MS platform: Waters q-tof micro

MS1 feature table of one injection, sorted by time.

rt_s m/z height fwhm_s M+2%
542 909.821 1.8e3 3 -
542 1072.935 1.7e3 4 64
542 1067.977 4.6e3 4 -
542 861.746 3.8e3 2 -
542 1123.963 3.4e3 3 39
542 1045.910 2.1e3 2 -
542 1139.938 2.1e3 3 -
542 878.730 2.0e3 3 -
543 877.715 3.2e3 1 -
543 888.765 3.0e3 2 -
543 1116.976 1.4e3 2 -
543 1009.859 7.6e3 5 -
543 1172.027 1.5e3 1 -
543 1066.973 5.7e3 4 -
543 903.736 5.4e3 3 18
543 1029.955 3.4e3 5 -
543 1011.859 2.6e3 4 -
543 1171.038 1.9e3 5 -
543 887.770 4.2e3 4 -
543 1071.932 2.2e3 3 -
543 186.222 1.5e3 11 -
543 1068.976 1.6e3 2 -
544 1172.040 1.4e3 1 -
544 995.882 1.9e3 4 -
544 1004.945 1.8e3 6 -
544 1120.015 2.4e3 2 -
545 967.866 7.8e3 4 25
545 983.841 7.0e3 4 28
545 964.918 5.2e3 4 -
545 195.123 1.4e3 22 -
545 1003.941 2.9e3 7 -
545 301.141 1.5e3 8 -
546 958.816 1.8e3 1 -
546 985.838 1.4e3 2 -
546 936.897 9.7e3 2 23
546 941.851 4.4e3 2 -
546 957.825 3.8e3 2 28
546 1028.959 1.4e3 4 -
546 708.509 1.4e3 6 -
547 722.506 1.6e3 4 -
